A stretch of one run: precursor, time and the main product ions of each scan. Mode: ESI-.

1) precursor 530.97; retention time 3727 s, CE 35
x=169.08 y=316
x=185.33 y=66
x=218.84 y=66
x=243.20 y=330
x=256.17 y=66
x=274.91 y=90
x=281.04 y=846
x=288.37 y=160
x=296.72 y=178
x=328.44 y=147
x=331.12 y=999
x=343.44 y=84
x=364.20 y=230
x=378.32 y=122
x=380.88 y=90
x=382.13 y=90
x=426.87 y=115
x=434.24 y=103
x=443.29 y=311
x=458.31 y=83
x=467.15 y=382
x=471.31 y=104
x=473.39 y=104
x=484.06 y=77
x=485.25 y=362
x=486.59 y=173
x=487.46 y=376
x=490.96 y=267
x=494.52 y=122
x=499.42 y=141
x=511.20 y=139
x=512.32 y=339
x=513.34 y=815
x=515.02 y=84
x=516.10 y=97
x=521.89 y=147

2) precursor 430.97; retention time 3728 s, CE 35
x=149.02 y=382
x=168.99 y=496
x=183.18 y=158
x=213.15 y=218
x=221.36 y=60
x=241.03 y=255
x=256.00 y=83
x=261.18 y=103
x=281.01 y=999
x=283.02 y=177
x=287.21 y=74
x=291.39 y=75
x=315.38 y=94
x=318.18 y=74
x=327.23 y=373
x=328.21 y=114
x=341.10 y=221
x=355.13 y=340
x=362.83 y=542
x=369.39 y=123
x=371.24 y=84
x=384.49 y=389
x=385.19 y=354
x=386.90 y=414
x=389.21 y=89
x=391.08 y=196
x=393.92 y=479
x=395.20 y=188
x=401.29 y=157
x=410.32 y=140
x=412.27 y=935
x=413.32 y=751
x=413.95 y=119
x=415.12 y=94
x=415.73 y=70
x=431.30 y=239

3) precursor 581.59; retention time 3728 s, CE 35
x=197.30 y=185
x=268.93 y=132
x=280.90 y=310
x=282.15 y=261
x=300.24 y=151
x=319.06 y=344
x=331.02 y=168
x=359.30 y=300
x=382.14 y=206
x=432.16 y=113
x=433.36 y=195
x=445.90 y=495
x=456.11 y=151
x=466.99 y=152
x=473.18 y=132
x=485.17 y=207
x=486.52 y=123
x=493.14 y=170
x=502.28 y=410
x=507.28 y=158
x=510.48 y=122
x=513.28 y=104
x=522.26 y=253
x=535.05 y=627
x=536.03 y=999
x=536.68 y=322
x=537.85 y=114
x=539.20 y=141
x=545.28 y=167
x=547.35 y=132
x=554.45 y=446
x=558.97 y=595
x=561.03 y=928
x=561.91 y=429
x=563.44 y=292
x=564.15 y=337

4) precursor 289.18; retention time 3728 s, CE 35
x=271.23 y=999

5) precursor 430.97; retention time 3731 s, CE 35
x=149.15 y=85
x=168.88 y=741
x=177.32 y=136
x=201.37 y=71
x=241.24 y=118
x=258.43 y=91
x=268.88 y=71
x=280.96 y=799
x=289.27 y=196
x=315.32 y=95
x=318.37 y=170
x=327.28 y=330
x=345.51 y=99
x=355.31 y=201
x=357.06 y=98
x=362.86 y=99
x=367.67 y=172
x=369.31 y=235
x=370.42 y=180
x=371.16 y=193
x=373.17 y=283
x=382.50 y=68
x=384.31 y=251
x=385.26 y=672
x=387.42 y=999
x=388.47 y=89
x=389.35 y=77
x=391.31 y=126
x=395.45 y=126
x=397.39 y=164
x=411.08 y=249
x=412.46 y=440
x=413.28 y=834
x=414.25 y=113
x=425.28 y=144
x=431.12 y=295

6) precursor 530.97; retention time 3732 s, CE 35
x=157.21 y=54
x=163.37 y=50
x=243.61 y=39
x=249.00 y=50
x=269.28 y=39
x=281.18 y=286
x=282.81 y=99
x=295.33 y=62
x=299.48 y=50
x=331.01 y=999
x=339.40 y=77
x=358.96 y=112
x=381.23 y=211
x=382.01 y=62
x=400.09 y=35
x=426.23 y=58
x=434.12 y=62
x=440.93 y=257
x=443.08 y=100
x=455.45 y=43
x=461.24 y=203
x=462.76 y=400
x=468.19 y=47
x=471.11 y=57
x=484.48 y=160
x=486.67 y=167
x=487.44 y=96
x=492.42 y=97
x=494.10 y=155
x=501.93 y=43
x=503.16 y=43
x=506.17 y=31
x=510.78 y=88
x=512.30 y=166
x=513.10 y=345
x=521.49 y=125

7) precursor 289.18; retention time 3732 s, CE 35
x=271.15 y=999
x=273.30 y=42

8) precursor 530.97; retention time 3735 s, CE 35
x=168.97 y=100
x=219.14 y=72
x=256.14 y=131
x=277.42 y=189
x=280.93 y=317
x=282.28 y=83
x=284.63 y=66
x=295.32 y=61
x=314.89 y=115
x=331.15 y=999
x=339.46 y=137
x=355.34 y=95
x=357.12 y=94
x=360.22 y=109
x=380.96 y=473
x=383.80 y=72
x=395.19 y=111
x=397.14 y=71
x=400.17 y=121
x=401.51 y=138
x=417.53 y=143
x=419.94 y=61
x=426.34 y=304
x=434.01 y=110
x=456.29 y=176
x=470.36 y=94
x=471.73 y=131
x=472.42 y=154
x=475.21 y=78
x=485.31 y=461
x=486.32 y=61
x=486.96 y=166
x=492.29 y=248
x=495.37 y=204
x=502.22 y=122
x=513.20 y=511

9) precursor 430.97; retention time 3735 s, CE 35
x=168.98 y=505
x=197.37 y=81
x=199.41 y=54
x=219.21 y=54
x=231.15 y=50
x=257.51 y=122
x=266.11 y=100
x=281.09 y=662
x=283.23 y=152
x=287.15 y=76
x=288.07 y=97
x=298.29 y=75
x=304.08 y=96
x=317.35 y=68
x=328.82 y=103
x=331.14 y=182
x=335.19 y=214
x=341.35 y=67
x=342.14 y=50
x=343.30 y=208
x=353.51 y=47
x=356.99 y=215
x=368.38 y=141
x=370.57 y=87
x=371.19 y=115
x=376.36 y=107
x=383.42 y=82
x=384.51 y=391
x=385.21 y=999
x=385.90 y=109
x=386.73 y=245
x=387.52 y=85
x=392.15 y=320
x=394.15 y=96
x=412.49 y=401
x=413.32 y=520

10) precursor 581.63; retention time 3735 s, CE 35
x=183.26 y=212
x=256.98 y=572
x=280.66 y=269
x=327.34 y=166
x=331.15 y=579
x=337.28 y=282
x=359.19 y=460
x=369.06 y=339
x=380.99 y=456
x=382.21 y=223
x=383.00 y=166
x=409.56 y=177
x=414.45 y=388
x=447.16 y=318
x=467.05 y=162
x=477.31 y=326
x=485.94 y=245
x=501.59 y=287
x=505.28 y=142
x=508.48 y=819
x=519.83 y=461
x=521.20 y=507
x=533.28 y=142
x=535.13 y=821
x=536.00 y=723
x=538.43 y=307
x=539.31 y=477
x=541.04 y=999
x=545.23 y=271
x=554.63 y=212
x=557.97 y=212
x=560.90 y=590
x=563.14 y=577
x=563.76 y=373
x=564.45 y=162
x=572.31 y=417

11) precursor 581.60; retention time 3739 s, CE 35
x=227.18 y=142
x=256.98 y=75
x=281.06 y=64
x=298.19 y=82
x=319.12 y=117
x=324.30 y=156
x=331.13 y=999
x=341.14 y=81
x=378.05 y=212
x=381.06 y=387
x=383.38 y=75
x=415.23 y=106
x=434.85 y=94
x=483.01 y=75
x=490.86 y=156
x=494.25 y=82
x=496.66 y=143
x=501.42 y=297
x=519.56 y=156
x=521.21 y=570
x=523.23 y=75
x=534.60 y=169
x=535.22 y=300
x=535.84 y=380
x=537.04 y=338
x=537.92 y=268
x=545.42 y=82
x=553.72 y=121
x=562.71 y=175
x=563.38 y=157
x=564.70 y=198
x=566.90 y=94

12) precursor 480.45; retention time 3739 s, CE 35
x=152.94 y=78
x=159.88 y=78
x=168.99 y=195
x=218.98 y=142
x=255.37 y=195
x=280.85 y=902
x=285.15 y=98
x=321.31 y=78
x=330.99 y=432
x=331.91 y=215
x=351.26 y=124
x=355.09 y=291
x=367.03 y=78
x=379.41 y=297
x=380.30 y=104
x=390.56 y=109
x=391.17 y=118
x=393.31 y=66
x=394.11 y=105
x=398.43 y=85
x=399.28 y=85
x=400.54 y=228
x=405.78 y=85
x=408.92 y=127
x=412.49 y=92
x=417.00 y=202
x=418.31 y=470
x=420.16 y=414
x=433.96 y=260
x=434.59 y=323
x=437.02 y=621
x=444.06 y=999
x=445.36 y=163
x=446.17 y=429
x=453.31 y=194
x=456.96 y=142

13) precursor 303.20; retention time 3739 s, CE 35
x=259.17 y=44
x=285.29 y=999
x=287.13 y=45

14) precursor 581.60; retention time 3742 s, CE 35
x=219.04 y=56
x=221.87 y=78
x=268.74 y=56
x=281.10 y=350
x=285.09 y=210
x=319.08 y=62
x=319.76 y=150
x=331.14 y=364
x=333.12 y=56
x=335.28 y=117
x=405.91 y=67
x=440.28 y=88
x=444.73 y=79
x=448.28 y=78
x=483.45 y=82
x=484.27 y=166
x=487.05 y=84
x=491.24 y=67
x=508.42 y=264
x=511.48 y=117
x=513.11 y=160
x=519.45 y=361
x=523.37 y=110
x=527.16 y=318
x=528.05 y=176
x=534.18 y=223
x=535.17 y=999
x=536.52 y=144
x=538.30 y=168
x=541.01 y=140
x=542.25 y=84
x=545.35 y=185
x=562.01 y=301
x=563.37 y=319
x=564.15 y=56
x=565.30 y=106

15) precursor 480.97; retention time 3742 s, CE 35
x=137.04 y=300
x=169.04 y=462
x=193.02 y=436
x=199.46 y=120
x=212.97 y=224
x=218.68 y=159
x=241.15 y=165
x=245.09 y=88
x=254.78 y=108
x=271.19 y=173
x=281.05 y=999
x=299.07 y=230
x=324.90 y=193
x=328.68 y=122
x=331.10 y=380
x=333.26 y=439
x=344.00 y=158
x=351.52 y=180
x=364.95 y=309
x=375.14 y=199
x=390.17 y=186
x=393.93 y=172
x=399.26 y=157
x=408.48 y=292
x=411.97 y=136
x=413.22 y=360
x=418.30 y=127
x=421.79 y=151
x=434.36 y=792
x=435.32 y=509
x=437.21 y=371
x=443.99 y=711
x=445.24 y=363
x=447.47 y=101
x=461.14 y=87
x=463.29 y=172

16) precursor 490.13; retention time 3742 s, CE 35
x=443.29 y=88
x=444.70 y=32
x=454.28 y=999

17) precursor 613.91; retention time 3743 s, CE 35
x=216.21 y=504
x=247.32 y=116
x=257.19 y=148
x=331.33 y=105
x=345.27 y=232
x=371.42 y=347
x=373.82 y=119
x=407.04 y=240
x=408.21 y=424
x=409.20 y=162
x=417.46 y=609
x=467.38 y=239
x=522.37 y=320
x=524.15 y=347
x=526.47 y=634
x=529.19 y=782
x=539.49 y=424
x=542.78 y=309
x=546.16 y=585
x=550.46 y=193
x=552.24 y=244
x=568.36 y=208
x=570.53 y=220
x=579.63 y=116
x=593.67 y=519
x=595.42 y=996
x=596.04 y=999
x=597.39 y=220
x=604.37 y=182

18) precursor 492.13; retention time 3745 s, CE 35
x=242.75 y=37
x=293.13 y=58
x=445.33 y=405
x=446.44 y=407
x=448.30 y=107
x=454.17 y=365
x=456.31 y=999
x=473.79 y=125
x=474.49 y=62

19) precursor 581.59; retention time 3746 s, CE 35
x=197.92 y=84
x=211.11 y=89
x=219.10 y=63
x=281.17 y=582
x=286.68 y=92
x=318.83 y=155
x=325.21 y=208
x=341.43 y=115
x=363.35 y=124
x=373.25 y=236
x=381.16 y=411
x=417.42 y=73
x=431.21 y=383
x=445.13 y=200
x=453.58 y=90
x=457.95 y=113
x=462.00 y=104
x=465.18 y=172
x=485.30 y=359
x=487.40 y=78
x=489.38 y=151
x=491.54 y=67
x=501.14 y=94
x=502.14 y=151
x=513.47 y=116
x=514.34 y=84
x=519.64 y=170
x=520.49 y=99
x=522.28 y=108
x=535.33 y=477
x=536.21 y=73
x=539.37 y=71
x=561.05 y=198
x=563.35 y=999
x=571.56 y=214
x=574.31 y=243

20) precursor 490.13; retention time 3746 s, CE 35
x=284.25 y=34
x=420.00 y=33
x=446.40 y=30
x=454.30 y=999
x=470.92 y=42

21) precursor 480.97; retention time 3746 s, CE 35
x=168.93 y=226
x=180.96 y=55
x=212.94 y=75
x=227.09 y=87
x=245.17 y=135
x=253.45 y=129
x=279.05 y=54
x=281.00 y=400
x=287.36 y=55
x=292.32 y=161
x=313.37 y=63
x=314.06 y=58
x=331.17 y=999
x=333.52 y=62
x=343.31 y=63
x=349.09 y=63
x=353.31 y=99
x=369.03 y=150
x=379.32 y=47
x=406.84 y=102
x=409.19 y=54
x=413.35 y=51
x=417.41 y=126
x=426.02 y=62
x=429.60 y=62
x=435.44 y=55
x=436.57 y=135
x=442.05 y=86
x=444.32 y=133
x=445.18 y=63
x=447.24 y=91
x=450.25 y=133
x=460.82 y=104
x=462.31 y=287
x=463.36 y=264
x=480.88 y=163

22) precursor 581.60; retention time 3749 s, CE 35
x=215.29 y=128
x=231.07 y=383
x=239.30 y=185
x=281.12 y=971
x=292.98 y=197
x=330.99 y=999
x=349.09 y=257
x=381.04 y=174
x=382.05 y=208
x=394.18 y=117
x=432.36 y=334
x=437.55 y=116
x=462.23 y=260
x=468.16 y=315
x=480.15 y=330
x=490.98 y=506
x=492.37 y=171
x=505.26 y=335
x=511.97 y=817
x=521.94 y=927
x=528.23 y=179
x=535.15 y=913
x=536.07 y=383
x=537.15 y=528
x=537.76 y=161
x=544.24 y=222
x=545.20 y=939
x=547.47 y=643
x=549.61 y=636
x=551.24 y=121
x=552.46 y=345
x=553.20 y=252
x=561.04 y=713
x=562.02 y=439
x=563.19 y=881
x=566.69 y=186

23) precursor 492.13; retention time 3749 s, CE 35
x=392.05 y=32
x=432.33 y=41
x=441.36 y=49
x=445.34 y=341
x=446.23 y=375
x=454.19 y=466
x=456.17 y=999
x=472.23 y=32
x=473.77 y=93

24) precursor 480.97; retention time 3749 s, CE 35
x=154.48 y=64
x=168.94 y=325
x=215.27 y=80
x=219.08 y=70
x=236.57 y=203
x=245.07 y=359
x=255.35 y=159
x=263.00 y=64
x=281.07 y=549
x=331.10 y=341
x=364.05 y=149
x=379.81 y=70
x=392.45 y=134
x=399.38 y=96
x=403.45 y=80
x=413.19 y=169
x=417.30 y=224
x=418.49 y=70
x=420.31 y=86
x=422.48 y=244
x=423.19 y=64
x=435.02 y=417
x=435.98 y=243
x=437.23 y=398
x=439.75 y=80
x=442.09 y=113
x=443.23 y=86
x=444.57 y=161
x=445.34 y=363
x=447.23 y=53
x=451.24 y=135
x=453.03 y=69
x=453.83 y=75
x=460.96 y=101
x=462.52 y=999
x=463.31 y=392

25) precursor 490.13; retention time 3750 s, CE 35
x=444.20 y=39
x=452.38 y=48
x=454.20 y=999
x=469.77 y=60
x=472.46 y=41

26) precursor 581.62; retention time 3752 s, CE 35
x=168.81 y=198
x=229.37 y=328
x=281.06 y=520
x=305.56 y=292
x=319.10 y=415
x=330.29 y=508
x=331.00 y=404
x=333.32 y=375
x=381.40 y=151
x=384.93 y=158
x=426.23 y=151
x=431.21 y=999
x=432.90 y=199
x=434.27 y=150
x=439.05 y=384
x=441.26 y=235
x=456.94 y=132
x=477.27 y=400
x=480.79 y=236
x=492.69 y=461
x=503.52 y=368
x=518.36 y=167
x=534.95 y=884
x=535.90 y=695
x=537.40 y=666
x=543.29 y=375
x=544.74 y=141
x=545.37 y=508
x=546.90 y=201
x=547.67 y=189
x=549.14 y=265
x=561.32 y=577
x=562.16 y=142
x=563.07 y=853
x=563.90 y=152
x=565.28 y=452

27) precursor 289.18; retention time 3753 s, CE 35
x=271.20 y=999
x=273.24 y=37

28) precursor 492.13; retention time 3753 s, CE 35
x=343.08 y=52
x=380.99 y=60
x=429.28 y=51
x=445.33 y=502
x=446.10 y=248
x=448.35 y=36
x=454.30 y=457
x=456.22 y=999
x=474.19 y=77

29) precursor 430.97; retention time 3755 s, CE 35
x=141.14 y=128
x=159.19 y=70
x=168.99 y=999
x=176.93 y=91
x=231.04 y=73
x=264.13 y=81
x=272.31 y=84
x=277.31 y=133
x=279.29 y=106
x=281.03 y=433
x=289.28 y=187
x=295.24 y=91
x=300.24 y=154
x=330.50 y=59
x=343.44 y=66
x=346.36 y=199
x=357.13 y=62
x=358.38 y=140
x=363.03 y=154
x=371.31 y=112
x=373.42 y=117
x=377.21 y=66
x=383.11 y=135
x=384.64 y=302
x=385.32 y=446
x=386.91 y=900
x=387.92 y=146
x=389.24 y=63
x=391.23 y=143
x=392.17 y=238
x=393.17 y=63
x=394.29 y=308
x=410.81 y=264
x=412.44 y=625
x=413.23 y=935
x=431.21 y=77

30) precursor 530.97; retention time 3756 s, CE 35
x=168.99 y=78
x=173.01 y=99
x=216.25 y=115
x=243.06 y=76
x=255.68 y=191
x=275.31 y=213
x=281.06 y=999
x=288.17 y=800
x=295.05 y=304
x=299.21 y=89
x=300.29 y=84
x=330.60 y=136
x=341.30 y=258
x=352.99 y=145
x=359.27 y=259
x=369.07 y=268
x=381.18 y=644
x=382.83 y=76
x=400.28 y=337
x=427.44 y=259
x=434.11 y=84
x=435.33 y=107
x=468.27 y=99
x=469.01 y=122
x=469.72 y=404
x=471.85 y=92
x=484.29 y=482
x=484.98 y=385
x=486.13 y=114
x=492.25 y=91
x=493.90 y=145
x=494.61 y=99
x=504.48 y=125
x=511.17 y=159
x=512.50 y=76
x=513.45 y=448

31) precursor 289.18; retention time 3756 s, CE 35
x=271.26 y=999

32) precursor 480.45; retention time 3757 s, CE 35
x=168.97 y=634
x=222.95 y=740
x=262.84 y=104
x=280.09 y=259
x=281.08 y=910
x=288.16 y=103
x=309.04 y=208
x=315.02 y=104
x=330.96 y=842
x=343.95 y=447
x=383.16 y=145
x=385.58 y=327
x=388.98 y=187
x=392.82 y=103
x=400.39 y=148
x=406.35 y=142
x=418.08 y=83
x=434.24 y=854
x=435.25 y=757
x=436.33 y=999
x=439.05 y=103
x=440.05 y=357
x=444.17 y=655
x=445.10 y=104
x=461.08 y=596
x=461.82 y=263
x=465.32 y=196

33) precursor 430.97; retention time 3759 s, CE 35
x=169.04 y=502
x=186.99 y=89
x=219.17 y=89
x=230.91 y=74
x=242.26 y=82
x=243.34 y=127
x=269.06 y=79
x=271.03 y=152
x=281.01 y=651
x=288.89 y=146
x=300.21 y=133
x=301.17 y=84
x=330.08 y=144
x=335.18 y=122
x=340.56 y=128
x=341.28 y=137
x=344.97 y=173
x=351.67 y=113
x=355.31 y=197
x=363.13 y=79
x=371.42 y=106
x=373.43 y=79
x=384.18 y=665
x=385.15 y=999
x=386.47 y=285
x=387.13 y=481
x=391.37 y=64
x=392.77 y=256
x=393.94 y=263
x=394.84 y=304
x=399.18 y=113
x=412.33 y=566
x=413.01 y=267
x=413.66 y=209
x=421.77 y=266
x=430.90 y=199

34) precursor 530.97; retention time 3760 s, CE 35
x=155.21 y=132
x=169.27 y=223
x=196.32 y=128
x=219.03 y=245
x=230.99 y=160
x=281.16 y=611
x=301.02 y=103
x=330.95 y=999
x=345.34 y=119
x=366.96 y=103
x=372.87 y=135
x=381.19 y=246
x=384.17 y=165
x=389.35 y=95
x=393.09 y=265
x=438.80 y=151
x=440.39 y=111
x=445.24 y=95
x=446.94 y=278
x=453.33 y=248
x=458.91 y=167
x=468.31 y=285
x=470.29 y=87
x=473.23 y=87
x=483.86 y=111
x=484.50 y=434
x=485.34 y=321
x=486.90 y=741
x=488.85 y=108
x=490.15 y=266
x=494.42 y=199
x=511.20 y=148
x=512.26 y=997
x=513.77 y=103
x=515.26 y=454
x=529.37 y=135

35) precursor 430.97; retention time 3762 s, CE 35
x=169.25 y=350
x=181.14 y=46
x=182.91 y=62
x=196.18 y=108
x=243.18 y=229
x=259.16 y=170
x=269.36 y=72
x=281.06 y=198
x=282.14 y=46
x=299.31 y=67
x=305.20 y=144
x=325.13 y=122
x=327.14 y=90
x=340.06 y=184
x=345.31 y=328
x=351.10 y=143
x=361.98 y=117
x=363.08 y=124
x=368.46 y=136
x=369.23 y=149
x=370.00 y=108
x=371.31 y=302
x=373.40 y=362
x=375.55 y=67
x=381.15 y=77
x=384.32 y=323
x=385.11 y=940
x=386.10 y=242
x=387.35 y=999
x=392.08 y=215
x=409.27 y=77
x=411.38 y=303
x=412.43 y=81
x=413.27 y=581
x=414.21 y=155
x=415.07 y=170

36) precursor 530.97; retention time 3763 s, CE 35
x=177.03 y=80
x=188.26 y=148
x=231.19 y=154
x=244.18 y=210
x=253.96 y=123
x=261.36 y=215
x=268.97 y=190
x=276.42 y=99
x=280.94 y=447
x=293.25 y=232
x=303.31 y=92
x=309.76 y=80
x=331.10 y=337
x=332.39 y=114
x=380.07 y=291
x=397.19 y=128
x=434.37 y=326
x=440.82 y=256
x=456.45 y=159
x=467.32 y=93
x=468.33 y=455
x=471.50 y=341
x=472.31 y=185
x=479.34 y=158
x=479.98 y=86
x=484.97 y=573
x=486.94 y=98
x=491.01 y=296
x=494.13 y=129
x=495.47 y=220
x=496.20 y=115
x=501.73 y=216
x=508.32 y=193
x=511.22 y=104
x=512.43 y=999
x=513.77 y=409

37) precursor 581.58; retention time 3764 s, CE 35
x=168.90 y=422
x=186.12 y=204
x=220.85 y=296
x=230.99 y=103
x=311.14 y=216
x=332.21 y=435
x=339.10 y=114
x=343.14 y=316
x=380.93 y=999
x=405.72 y=264
x=407.00 y=147
x=425.05 y=193
x=475.28 y=679
x=485.45 y=63
x=491.70 y=125
x=494.13 y=273
x=498.05 y=193
x=514.13 y=382
x=532.81 y=339
x=534.60 y=102
x=535.53 y=113
x=536.23 y=137
x=537.29 y=584
x=538.07 y=159
x=538.70 y=281
x=541.01 y=205
x=543.32 y=148
x=545.06 y=927
x=561.91 y=380
x=563.31 y=305
x=566.24 y=283
x=571.93 y=296

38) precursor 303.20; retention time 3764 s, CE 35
x=285.28 y=999

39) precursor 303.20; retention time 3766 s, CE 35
x=285.28 y=999

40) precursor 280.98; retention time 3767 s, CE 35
x=233.24 y=51
x=234.93 y=40
x=236.33 y=74
x=237.12 y=625
x=239.31 y=74
x=261.00 y=32
x=263.05 y=999
x=265.16 y=747
x=281.18 y=71

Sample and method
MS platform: LTQ-FT (Thermo Fisher Scientific)
Run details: blank or medium control
Data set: LC-MS analysis of parsley
